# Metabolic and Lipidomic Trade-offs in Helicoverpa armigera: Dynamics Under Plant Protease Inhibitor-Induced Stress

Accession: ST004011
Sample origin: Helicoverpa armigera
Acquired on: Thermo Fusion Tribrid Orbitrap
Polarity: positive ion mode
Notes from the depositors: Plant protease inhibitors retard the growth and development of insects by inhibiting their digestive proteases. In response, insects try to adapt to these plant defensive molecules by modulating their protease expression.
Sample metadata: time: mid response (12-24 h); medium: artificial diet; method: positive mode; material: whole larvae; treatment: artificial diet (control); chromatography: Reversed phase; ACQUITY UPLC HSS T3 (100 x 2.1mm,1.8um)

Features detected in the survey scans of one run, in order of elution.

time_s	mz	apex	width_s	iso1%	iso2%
294	681.338	5.8e5	9	36	7
294	973.527	3.5e5	9	53	-
294	430.386	2.4e5	13	27	-
294	404.324	1.7e5	22	25	-
294	443.454	5.9e4	90	-	-
294	883.375	3.4e4	9	-	-
295	675.258	2.5e5	13	45	-
295	668.344	1.6e5	11	32	-
295	968.572	1.5e5	11	58	20
295	688.474	9.5e4	9	61	-
295	790.584	7.9e4	175	-	-
295	703.536	5.7e4	120	-	-
295	400.376	4.0e4	23	-	-
297	701.469	5.2e5	13	39	11
297	727.270	5.2e5	11	36	7
297	830.550	2.2e5	36	45	-
297	509.276	1.5e5	27	-	-
297	834.521	8.9e4	22	43	-
297	829.537	8.2e4	34	-	-
297	545.308	7.8e4	13	40	-
297	852.532	7.7e4	9	-	-
297	795.258	7.1e4	9	-	-
297	815.389	6.2e4	13	-	-
297	763.375	5.2e4	9	-	-
297	972.476	5.2e4	7	133	-
297	639.422	4.5e4	14	-	-
297	700.310	3.9e4	9	-	-
297	661.461	3.6e4	11	-	-
297	737.372	3.3e4	14	-	-
299	504.320	5.4e5	18	32	-
299	657.432	4.4e5	14	41	9
299	812.539	3.7e5	20	44	-
299	814.555	3.4e5	13	44	12
299	836.537	1.1e5	16	53	-
299	1083.725	9.6e4	11	88	-
299	542.318	8.7e4	22	-	-
299	544.334	8.7e4	22	35	-
299	674.493	8.4e4	13	-	-
299	407.397	7.4e4	33	35	-
299	445.251	7.0e4	15	-	-
299	492.881	6.9e4	110	-	-
299	427.386	6.3e4	14	-	-
299	573.448	6.0e4	18	-	-
299	629.499	6.0e4	143	-	-
299	317.204	5.9e4	13	-	-
299	743.515	5.4e4	16	67	-
299	834.610	5.1e4	130	-	-
299	641.478	4.9e4	20	-	-
299	380.347	4.6e4	11	-	-
299	850.516	3.8e4	25	-	-
299	703.521	3.5e4	18	-	-
301	422.345	5.8e5	13	24	-
301	405.318	3.4e5	15	22	-
301	495.287	3.0e5	11	26	-
301	413.335	1.3e5	15	32	-
301	450.353	1.3e5	15	-	-
301	487.294	9.1e4	18	40	-
301	721.532	7.3e4	20	53	-
301	591.459	7.2e4	16	37	-
301	356.907	6.1e4	45	-	-
301	435.316	5.3e4	13	-	-
301	390.311	5.1e4	14	-	-
301	560.868	5.1e4	112	-	-
301	306.850	4.8e4	60	-	-
301	343.220	4.8e4	20	-	-
301	1063.595	4.6e4	11	56	-
301	628.855	4.6e4	49	-	-
301	831.612	4.0e4	9	-	-
301	656.506	3.5e4	16	-	-
301	384.381	3.4e4	42	-	-
303	550.383	6.3e5	15	30	5
303	443.274	5.0e5	16	27	6
303	256.262	2.4e5	15	22	-
303	380.313	1.5e5	13	20	-
303	450.376	7.2e4	18	35	-
303	373.230	4.6e4	15	-	-
303	427.318	4.3e4	11	-	-
303	719.516	3.7e4	22	-	-
303	696.842	3.5e4	49	-	-
303	482.852	3.4e4	60	-	-
305	572.365	1.9e5	16	30	-
305	424.277	1.2e5	11	24	-
305	557.558	3.7e4	24	-	-
305	607.453	3.5e4	18	-	-
305	651.417	3.3e4	22	-	-
306	288.920	3.7e5	107	-	-
306	828.534	1.9e5	20	-	-
306	810.523	1.5e5	31	46	-
306	631.451	1.4e5	22	45	-
306	424.894	9.5e4	112	-	-
306	270.314	8.1e4	18	-	-
306	650.436	6.3e4	13	-	-
306	613.440	6.1e4	20	52	-
306	339.152	5.0e4	18	-	-
306	516.296	4.5e4	16	-	-
306	402.295	4.4e4	11	-	-
306	630.439	4.2e4	29	-	-
306	328.832	4.1e4	45	-	-
306	832.505	4.0e4	20	66	-
306	492.264	3.9e4	9	-	-
